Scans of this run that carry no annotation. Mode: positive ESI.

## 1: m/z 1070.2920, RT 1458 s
peaks = {237.061: 100, 250.879: 1, 267.038: 3, 281.141: 8, 285.151: 2, 311.070: 20, 325.057: 2, 341.074: 6, 355.086: 25, 358.977: 2, 371.071: 16, 385.179: 9, 415.030: 1, 429.079: 15, 445.077: 11, 459.189: 8, 503.082: 16, 519.046: 6, 533.239: 6, 577.178: 4, 593.297: 2, 607.285: 11, 681.203: 10, 755.310: 3, 815.336: 2, 837.911: 2, 1009.618: 1, 1010.884: 5, 1011.822: 2, 1020.380: 2, 1021.283: 3, 1035.066: 1, 1037.360: 13, 1038.572: 4, 1052.109: 3, 1052.973: 5}

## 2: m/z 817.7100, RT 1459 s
peaks = {184.101: 100, 185.068: 25, 186.062: 9, 799.018: 2, 799.835: 29}

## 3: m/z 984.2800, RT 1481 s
peaks = {221.162: 6, 267.023: 11, 268.077: 5, 269.015: 9, 281.020: 48, 282.019: 31, 282.992: 50, 284.009: 14, 285.013: 10, 299.108: 11, 300.043: 7, 301.037: 10, 341.071: 16, 342.040: 14, 343.021: 28, 344.072: 6, 345.125: 5, 355.030: 28, 356.063: 26, 357.047: 48, 358.054: 14, 358.992: 15, 414.976: 7, 417.087: 8, 429.129: 50, 430.100: 54, 431.057: 100, 432.110: 42, 433.051: 26, 503.084: 27, 504.167: 39, 505.083: 82, 506.083: 52, 507.140: 45, 965.976: 8, 967.123: 36}

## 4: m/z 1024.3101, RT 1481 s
peaks = {301.051: 10, 512.367: 12, 529.345: 17, 571.347: 16, 576.668: 19, 677.082: 10, 683.458: 10, 700.433: 11, 714.096: 21, 719.656: 17, 769.828: 13, 807.849: 16, 835.920: 15, 837.896: 14, 878.842: 17, 879.501: 11, 880.458: 17, 886.762: 24, 889.948: 14, 894.462: 10, 902.698: 11, 903.771: 11, 907.971: 15, 924.005: 13, 935.602: 27, 936.212: 10, 937.041: 17, 964.008: 53, 964.888: 18, 966.805: 41, 988.803: 15, 994.957: 11, 995.892: 51, 997.900: 10, 1005.916: 100, 1006.834: 47}

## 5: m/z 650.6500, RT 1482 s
peaks = {266.285: 10, 268.301: 1, 284.296: 25, 285.299: 1, 302.307: 9, 349.348: 2, 366.375: 3, 614.626: 6, 632.637: 100, 633.641: 13, 650.648: 6}

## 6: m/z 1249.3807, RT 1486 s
peaks = {127.048: 2, 141.818: 2, 149.046: 3, 163.061: 4, 182.955: 2, 207.031: 4, 207.069: 4, 222.826: 2, 223.065: 11, 225.045: 4, 229.935: 2, 235.747: 2, 237.080: 100, 238.081: 20, 239.077: 10, 274.697: 3, 278.350: 3, 295.705: 2, 311.101: 6, 326.236: 2, 340.168: 3, 378.076: 3, 443.017: 3, 453.076: 2, 506.196: 3, 521.833: 3, 566.209: 2}

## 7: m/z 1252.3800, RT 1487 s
peaks = {94.103: 5, 109.124: 4, 127.155: 5, 163.062: 7, 223.066: 8, 237.080: 100, 238.080: 38, 239.076: 27, 240.075: 5, 247.152: 6, 297.092: 6, 334.142: 5, 385.815: 5, 469.342: 5, 638.189: 5, 690.379: 5, 923.878: 5, 962.882: 5, 1209.413: 4, 1228.461: 5}

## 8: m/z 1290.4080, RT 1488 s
peaks = {459.203: 16, 523.483: 12, 544.456: 16, 585.574: 11, 605.335: 12, 626.598: 12, 743.583: 17, 755.366: 15, 781.452: 12, 803.715: 25, 826.910: 15, 837.713: 14, 852.846: 17, 905.665: 21, 906.951: 15, 923.862: 23, 951.876: 14, 1015.022: 12, 1034.903: 11, 1060.952: 20, 1090.844: 26, 1197.384: 13, 1206.368: 100, 1209.081: 38, 1219.454: 12, 1227.981: 11, 1230.409: 12, 1231.231: 23, 1232.368: 15, 1242.225: 52, 1246.275: 12, 1255.336: 17, 1257.623: 11, 1273.166: 49, 1274.125: 20, 1274.858: 19}

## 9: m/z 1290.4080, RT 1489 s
peaks = {301.032: 48, 339.305: 26, 507.698: 35, 547.233: 31, 578.487: 52, 617.283: 43, 737.435: 38, 772.770: 45, 860.874: 38, 882.350: 32, 902.960: 61, 979.722: 33, 995.763: 34, 1008.271: 35, 1029.995: 33, 1034.743: 28, 1058.043: 45, 1115.987: 29, 1132.801: 48, 1150.676: 25, 1159.117: 50, 1173.164: 39, 1186.596: 30, 1204.959: 27, 1205.649: 73, 1230.116: 47, 1230.908: 50, 1232.815: 46, 1239.033: 26, 1241.465: 29, 1246.161: 25, 1250.957: 27, 1252.950: 30, 1257.812: 37, 1271.230: 51, 1272.564: 100}

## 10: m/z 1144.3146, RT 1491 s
peaks = {192.087: 5, 207.070: 7, 221.084: 8, 223.065: 12, 237.080: 100, 238.080: 26, 268.001: 5, 321.106: 5, 349.386: 6, 350.089: 5, 383.180: 6, 540.161: 5, 644.906: 5, 722.369: 5, 858.889: 7, 862.519: 5, 870.516: 7}

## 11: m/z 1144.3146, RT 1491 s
peaks = {237.034: 100, 238.083: 37, 267.041: 12, 310.984: 40, 312.046: 15, 340.975: 19, 355.188: 40, 356.084: 33, 371.120: 19, 385.120: 15, 385.989: 7, 429.117: 43, 430.111: 16, 445.136: 13, 446.193: 9, 459.086: 18, 503.294: 18, 504.107: 18, 520.247: 10, 534.247: 9, 577.012: 14, 607.067: 15, 608.256: 8, 668.342: 8, 682.192: 18, 755.734: 21, 756.389: 14, 770.630: 8, 880.149: 9, 902.788: 9, 1060.191: 8, 1084.823: 10, 1085.812: 15, 1112.402: 19, 1127.162: 34, 1127.959: 22}

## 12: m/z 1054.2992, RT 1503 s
peaks = {147.066: 17, 149.045: 79, 150.044: 6, 167.056: 10, 207.033: 15, 221.085: 99, 222.085: 22, 225.044: 58, 226.044: 12, 239.096: 36, 240.097: 8, 267.000: 19, 281.052: 82, 282.052: 30, 285.010: 40, 286.011: 11, 295.103: 6, 299.063: 72, 300.063: 23, 326.967: 10, 341.019: 59, 342.019: 28, 344.977: 19, 345.977: 7, 355.071: 100, 356.072: 49, 359.030: 53, 360.030: 29, 400.986: 16, 401.987: 10, 415.038: 32, 416.039: 19, 418.997: 8, 429.091: 12, 430.091: 9, 475.008: 5}

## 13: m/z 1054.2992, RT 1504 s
peaks = {147.066: 13, 149.045: 63, 167.056: 8, 207.033: 11, 209.012: 4, 221.085: 78, 225.044: 49, 227.024: 1, 239.096: 28, 267.000: 16, 268.979: 1, 281.052: 75, 283.033: 4, 285.011: 33, 295.104: 5, 299.063: 65, 324.986: 4, 326.967: 10, 339.042: 1, 341.019: 53, 344.977: 16, 355.071: 100, 359.030: 51, 373.075: 1, 399.002: 2, 400.986: 19, 415.038: 36, 418.996: 6, 429.091: 12, 441.963: 1, 460.955: 4, 475.003: 4, 489.057: 2, 620.605: 1, 647.686: 1, 950.652: 1}

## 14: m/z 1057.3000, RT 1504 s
peaks = {147.066: 16, 149.045: 80, 150.044: 12, 167.056: 15, 207.033: 14, 221.085: 100, 222.086: 32, 223.082: 22, 225.044: 55, 226.043: 20, 239.096: 29, 240.097: 12, 267.000: 12, 281.052: 69, 282.053: 34, 283.049: 28, 285.010: 36, 286.011: 18, 299.063: 57, 300.064: 28, 301.060: 24, 341.019: 45, 342.019: 22, 343.017: 24, 344.017: 12, 355.072: 82, 356.072: 56, 357.069: 43, 358.068: 16, 359.030: 36, 360.030: 25, 361.028: 17, 400.987: 11, 415.038: 19, 416.039: 23, 417.037: 15}

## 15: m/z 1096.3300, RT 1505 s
peaks = {318.266: 22, 430.154: 22, 604.415: 23, 644.087: 15, 685.969: 30, 706.502: 14, 728.628: 24, 761.097: 12, 765.503: 18, 791.509: 18, 793.651: 27, 813.584: 19, 816.209: 46, 862.734: 13, 893.204: 19, 911.203: 17, 938.453: 14, 945.766: 13, 952.771: 12, 956.535: 12, 992.643: 15, 1011.018: 15, 1021.050: 22, 1021.917: 14, 1022.611: 15, 1036.287: 22, 1036.917: 18, 1037.789: 40, 1050.193: 13, 1052.949: 20, 1059.937: 13, 1061.170: 30, 1076.919: 22, 1078.432: 100, 1079.172: 17, 1079.889: 16}

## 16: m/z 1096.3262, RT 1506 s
peaks = {497.666: 23, 498.522: 38, 519.770: 15, 528.620: 14, 663.013: 21, 665.620: 13, 697.944: 25, 708.510: 24, 711.840: 43, 729.597: 15, 761.729: 25, 809.881: 28, 810.811: 17, 815.765: 15, 829.803: 14, 867.907: 23, 885.147: 28, 940.571: 31, 949.226: 19, 952.180: 52, 990.769: 17, 998.110: 17, 1013.871: 13, 1024.369: 21, 1037.298: 25, 1038.232: 53, 1039.133: 15, 1040.147: 29, 1041.069: 13, 1053.227: 32, 1054.985: 71, 1071.682: 37, 1074.940: 29, 1077.940: 34, 1080.138: 80, 1081.174: 100}

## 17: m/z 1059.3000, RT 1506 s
peaks = {147.066: 22, 149.045: 100, 151.042: 27, 221.085: 98, 222.086: 44, 223.082: 53, 225.044: 63, 226.044: 25, 227.040: 30, 239.096: 35, 241.092: 21, 281.052: 70, 282.052: 51, 283.049: 58, 284.050: 18, 285.010: 36, 286.011: 22, 287.008: 31, 299.063: 54, 300.063: 39, 301.060: 53, 302.060: 19, 341.019: 30, 342.018: 27, 343.018: 38, 344.018: 21, 355.071: 65, 356.072: 60, 357.069: 83, 358.070: 47, 359.032: 30, 360.031: 29, 361.028: 40, 362.028: 19, 417.036: 27, 418.038: 20}

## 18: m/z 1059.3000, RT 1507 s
peaks = {266.997: 15, 267.979: 8, 268.933: 13, 281.013: 33, 282.056: 30, 283.012: 40, 284.027: 15, 284.987: 9, 298.995: 14, 300.967: 9, 341.060: 8, 341.977: 10, 342.974: 16, 344.030: 10, 355.087: 68, 356.071: 65, 357.059: 100, 358.036: 53, 359.042: 31, 360.053: 10, 417.044: 7, 429.150: 23, 430.093: 29, 431.086: 52, 432.082: 40, 433.049: 17, 434.011: 9, 503.098: 15, 504.129: 23, 505.096: 44, 506.070: 40, 507.072: 24, 508.108: 11, 580.112: 11, 1041.056: 11, 1042.273: 38}

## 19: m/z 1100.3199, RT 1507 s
peaks = {643.217: 11, 651.335: 10, 675.755: 14, 725.659: 10, 731.383: 11, 732.108: 12, 771.961: 13, 775.511: 10, 781.842: 12, 844.652: 14, 847.764: 10, 851.723: 8, 897.475: 9, 898.809: 9, 910.154: 8, 943.952: 9, 953.395: 9, 954.384: 11, 968.070: 10, 981.797: 14, 984.845: 11, 987.862: 10, 996.939: 8, 1004.539: 9, 1014.967: 39, 1039.908: 70, 1040.920: 56, 1041.987: 25, 1062.979: 14, 1064.133: 27, 1064.818: 22, 1074.902: 12, 1076.911: 16, 1081.986: 61, 1082.850: 100, 1084.044: 15}

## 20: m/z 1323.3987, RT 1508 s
peaks = {149.046: 3, 163.061: 4, 207.034: 1, 207.070: 5, 221.085: 3, 223.064: 13, 224.066: 3, 225.044: 4, 237.080: 100, 238.080: 17, 239.076: 12, 281.050: 3, 299.064: 2, 311.098: 4, 312.099: 2, 454.033: 2, 572.256: 2, 573.053: 2, 583.754: 2, 624.562: 2, 666.192: 1, 714.398: 1, 804.736: 2, 850.351: 1, 1022.622: 2, 1198.088: 2}

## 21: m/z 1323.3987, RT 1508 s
peaks = {91.925: 1, 149.045: 2, 163.061: 5, 207.032: 2, 207.070: 5, 218.114: 1, 221.085: 2, 223.064: 13, 225.044: 3, 237.080: 100, 238.081: 19, 281.050: 2, 285.010: 2, 301.785: 1, 311.100: 6, 312.100: 2, 315.355: 1, 335.834: 1, 361.024: 1, 395.658: 1, 417.277: 1, 421.358: 1, 464.375: 1, 593.093: 1, 683.573: 1, 770.719: 1, 829.646: 1, 1169.502: 1}

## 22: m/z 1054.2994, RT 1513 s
peaks = {103.876: 6, 129.879: 6, 147.066: 13, 149.045: 68, 150.042: 7, 156.956: 6, 167.056: 12, 183.902: 6, 207.033: 10, 221.085: 93, 222.086: 22, 225.044: 50, 226.043: 14, 239.095: 32, 267.001: 15, 281.052: 80, 282.053: 22, 285.010: 32, 286.010: 9, 296.231: 7, 299.062: 70, 300.062: 21, 341.019: 50, 342.020: 21, 344.980: 8, 355.071: 100, 356.072: 50, 359.030: 46, 360.030: 17, 400.986: 12, 401.989: 9, 415.037: 30, 416.039: 21, 429.085: 8, 613.302: 7, 989.985: 7}

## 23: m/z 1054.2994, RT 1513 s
peaks = {106.052: 4, 119.885: 3, 135.137: 4, 147.066: 12, 149.045: 60, 167.055: 6, 184.073: 8, 207.033: 11, 211.002: 4, 219.128: 4, 221.085: 88, 225.044: 57, 239.096: 35, 251.080: 4, 267.001: 16, 281.052: 86, 285.010: 41, 299.063: 54, 326.968: 6, 341.019: 59, 344.976: 13, 355.071: 100, 359.030: 59, 388.893: 3, 400.985: 18, 415.038: 38, 418.992: 5, 424.463: 4, 429.091: 11, 438.856: 3, 464.477: 4, 581.970: 4, 613.480: 4, 827.518: 4, 880.399: 3, 931.871: 4}

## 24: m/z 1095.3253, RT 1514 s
peaks = {668.681: 14, 700.500: 13, 738.053: 12, 780.873: 19, 791.586: 15, 815.757: 16, 877.409: 12, 887.026: 14, 887.924: 13, 898.177: 16, 914.876: 12, 922.891: 11, 934.880: 18, 941.865: 12, 954.892: 12, 977.112: 16, 982.702: 15, 992.887: 11, 996.351: 14, 1007.783: 13, 1010.019: 14, 1012.872: 21, 1020.798: 12, 1033.372: 17, 1036.162: 11, 1037.082: 63, 1038.042: 56, 1039.035: 24, 1053.366: 14, 1062.020: 22, 1062.822: 15, 1064.997: 11, 1076.878: 13, 1079.158: 100, 1079.968: 94, 1083.560: 17}

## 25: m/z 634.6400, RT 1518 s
peaks = {95.086: 1, 109.101: 1, 121.102: 1, 135.117: 1, 252.270: 10, 253.273: 13, 254.276: 4, 264.269: 76, 265.273: 100, 266.278: 28, 282.280: 19, 283.284: 24, 284.286: 7, 368.390: 10, 369.394: 3, 370.396: 2, 615.627: 2, 616.640: 19, 634.645: 5}

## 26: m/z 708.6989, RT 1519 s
peaks = {262.961: 3, 323.379: 3, 341.238: 2, 382.213: 2, 411.366: 5, 437.421: 4, 452.779: 3, 463.252: 2, 464.318: 3, 478.484: 3, 523.572: 3, 535.194: 3, 537.700: 2, 576.306: 5, 577.486: 3, 578.387: 3, 579.451: 2, 590.829: 3, 608.549: 3, 619.286: 4, 620.377: 2, 632.626: 55, 633.392: 3, 648.414: 11, 649.414: 6, 650.660: 100, 651.499: 6, 652.637: 2, 663.427: 35, 664.380: 5, 672.517: 3, 673.340: 9, 681.645: 5, 689.720: 4, 690.699: 47, 691.601: 14}

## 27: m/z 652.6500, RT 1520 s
peaks = {133.086: 21, 238.977: 3, 250.812: 4, 265.270: 10, 266.286: 5, 268.265: 6, 280.302: 7, 283.265: 19, 284.297: 6, 286.275: 12, 297.280: 91, 298.312: 14, 301.290: 4, 311.295: 99, 316.322: 4, 322.345: 3, 325.276: 7, 325.309: 7, 354.372: 7, 406.789: 3, 409.787: 4, 417.878: 4, 507.110: 4, 509.794: 4, 587.785: 4, 616.652: 4, 634.651: 100}

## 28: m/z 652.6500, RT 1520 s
peaks = {283.334: 2, 286.334: 1, 297.275: 12, 311.340: 16, 325.354: 2, 565.506: 1, 591.499: 1, 592.439: 2, 593.321: 2, 594.458: 2, 616.653: 3, 634.773: 100, 635.562: 17}

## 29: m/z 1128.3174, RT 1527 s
peaks = {147.066: 16, 149.045: 87, 150.045: 6, 167.056: 12, 207.033: 20, 209.012: 7, 221.085: 100, 222.086: 22, 225.044: 80, 226.043: 16, 239.095: 38, 240.097: 8, 267.000: 22, 281.052: 88, 282.052: 26, 285.011: 52, 286.011: 15, 295.105: 5, 299.063: 75, 300.063: 22, 326.968: 10, 341.019: 77, 342.019: 33, 344.978: 17, 345.977: 7, 355.071: 92, 356.072: 48, 359.030: 67, 360.030: 25, 400.986: 19, 401.986: 12, 415.038: 24, 416.038: 17, 418.996: 9, 429.091: 20, 430.093: 10}

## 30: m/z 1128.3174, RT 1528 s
peaks = {91.057: 1, 147.066: 15, 149.045: 67, 167.056: 10, 207.033: 16, 209.012: 7, 221.085: 91, 225.044: 68, 227.022: 2, 239.096: 35, 265.021: 3, 267.000: 19, 268.978: 3, 281.052: 77, 283.030: 3, 285.010: 44, 295.105: 5, 299.063: 67, 324.989: 5, 326.967: 11, 341.019: 76, 342.998: 2, 344.978: 17, 355.071: 100, 359.030: 67, 400.986: 24, 415.038: 29, 418.997: 8, 429.089: 19, 460.953: 4, 475.004: 7, 489.056: 3, 534.975: 2, 556.780: 1, 586.355: 1, 982.062: 1}

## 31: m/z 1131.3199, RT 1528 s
peaks = {147.066: 18, 149.045: 87, 150.044: 13, 167.056: 13, 207.033: 20, 221.085: 100, 222.086: 28, 223.082: 23, 225.044: 74, 226.044: 22, 227.039: 14, 239.096: 36, 267.000: 18, 281.052: 72, 282.052: 30, 283.049: 21, 285.010: 44, 286.011: 19, 287.008: 13, 299.063: 64, 300.063: 29, 301.060: 22, 341.019: 53, 342.019: 38, 343.017: 29, 355.071: 74, 356.072: 50, 357.068: 39, 358.070: 12, 359.029: 55, 360.029: 29, 361.027: 27, 400.985: 15, 415.038: 20, 416.039: 15, 417.036: 15}

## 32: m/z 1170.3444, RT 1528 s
peaks = {409.838: 21, 523.600: 26, 546.203: 31, 754.462: 45, 772.619: 35, 799.738: 15, 870.864: 22, 909.300: 24, 919.710: 100, 1086.296: 75, 1112.944: 40, 1116.799: 26, 1121.878: 22, 1124.838: 15, 1152.658: 41, 1153.715: 39}

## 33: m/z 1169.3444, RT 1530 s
peaks = {418.264: 19, 487.493: 26, 521.598: 21, 753.575: 26, 809.935: 34, 839.863: 23, 887.875: 19, 937.854: 35, 984.263: 20, 984.944: 11, 1071.113: 9, 1085.953: 57, 1110.287: 100, 1112.882: 12, 1126.911: 15, 1135.213: 40, 1137.875: 23, 1139.918: 33, 1152.986: 40}

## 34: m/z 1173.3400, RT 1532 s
peaks = {424.329: 42, 516.506: 47, 556.467: 33, 706.361: 13, 723.617: 45, 740.814: 36, 813.083: 100, 877.708: 42, 890.508: 17, 941.529: 17, 946.734: 30, 949.814: 56, 986.318: 26, 1032.789: 55, 1043.398: 64, 1078.396: 90, 1094.970: 25, 1096.907: 56, 1107.410: 74, 1109.559: 51, 1113.481: 50, 1137.751: 75, 1155.289: 44}

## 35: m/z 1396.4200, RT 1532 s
peaks = {607.320: 1, 829.339: 1, 903.337: 2, 977.365: 2, 1050.840: 1, 1051.493: 4, 1124.311: 2, 1125.366: 11, 1333.172: 2, 1346.553: 40, 1347.495: 100}

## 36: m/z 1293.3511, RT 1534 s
peaks = {104.893: 6, 173.794: 5, 223.065: 17, 237.080: 100, 238.080: 17, 239.078: 10, 359.671: 5, 439.206: 6, 441.380: 6, 491.123: 6, 505.357: 5, 568.477: 5, 595.004: 6, 657.421: 6, 726.371: 5, 749.406: 5, 795.554: 6, 918.350: 7, 955.285: 6}

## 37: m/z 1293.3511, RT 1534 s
peaks = {281.034: 21, 311.156: 46, 312.169: 20, 326.975: 18, 341.054: 20, 342.032: 15, 342.999: 16, 355.170: 86, 356.056: 52, 357.144: 21, 371.118: 26, 386.098: 17, 429.244: 69, 430.132: 28, 431.180: 31, 445.089: 13, 503.250: 44, 504.210: 25, 505.204: 13, 519.113: 25, 533.171: 29, 576.964: 13, 607.116: 27, 608.319: 14, 683.310: 22, 755.993: 24, 757.443: 15, 829.322: 16, 905.433: 16, 979.295: 12, 1042.056: 17, 1115.657: 14, 1258.292: 14, 1260.081: 15, 1261.298: 100, 1276.644: 21}

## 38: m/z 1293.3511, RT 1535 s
peaks = {93.080: 2, 97.033: 3, 149.045: 6, 192.972: 3, 213.140: 2, 221.083: 4, 223.064: 11, 224.066: 4, 225.045: 5, 237.080: 100, 238.081: 22, 285.008: 4, 299.062: 4, 311.100: 4, 341.020: 5, 355.076: 4, 357.181: 3, 455.994: 3, 459.555: 3, 476.924: 3, 546.712: 3, 640.358: 3, 653.205: 3, 723.984: 3, 922.802: 3, 1280.540: 3}

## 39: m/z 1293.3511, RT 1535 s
peaks = {267.105: 12, 281.063: 17, 311.067: 17, 312.149: 13, 341.024: 25, 355.009: 78, 356.066: 27, 371.139: 27, 385.084: 21, 386.062: 10, 415.184: 14, 429.086: 100, 430.124: 43, 445.256: 10, 446.044: 12, 459.243: 21, 503.087: 49, 504.129: 25, 519.316: 9, 576.832: 10, 607.234: 23, 608.198: 14, 681.056: 13, 682.216: 22, 756.218: 10, 830.338: 9, 889.311: 15, 904.403: 22, 978.384: 13, 1233.069: 21, 1234.175: 12, 1244.053: 11, 1256.988: 10, 1260.447: 96, 1261.500: 16, 1275.148: 23}

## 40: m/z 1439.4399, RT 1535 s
peaks = {439.276: 22, 554.813: 24, 681.686: 26, 807.679: 33, 862.607: 22, 967.017: 22, 980.087: 24, 1016.610: 40, 1179.104: 42, 1209.166: 36, 1243.693: 24, 1291.266: 35, 1294.201: 21, 1300.006: 31, 1307.979: 43, 1309.295: 40, 1319.824: 29, 1352.089: 27, 1353.971: 68, 1354.912: 59, 1357.861: 36, 1366.680: 47, 1369.689: 27, 1376.301: 57, 1377.242: 24, 1378.984: 70, 1379.771: 23, 1380.375: 22, 1381.951: 22, 1386.482: 37, 1395.411: 31, 1397.274: 26, 1403.223: 32, 1404.070: 30, 1421.330: 100, 1422.665: 29}

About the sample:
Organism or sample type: Homo sapiens
Acquired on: LTQ Velos ETD
Study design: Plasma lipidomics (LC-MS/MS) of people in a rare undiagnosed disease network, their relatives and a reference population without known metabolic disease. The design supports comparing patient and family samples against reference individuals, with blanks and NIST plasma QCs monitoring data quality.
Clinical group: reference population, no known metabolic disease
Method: LC-MS/MS lipidomics positive mode
Material: blood plasma
Study: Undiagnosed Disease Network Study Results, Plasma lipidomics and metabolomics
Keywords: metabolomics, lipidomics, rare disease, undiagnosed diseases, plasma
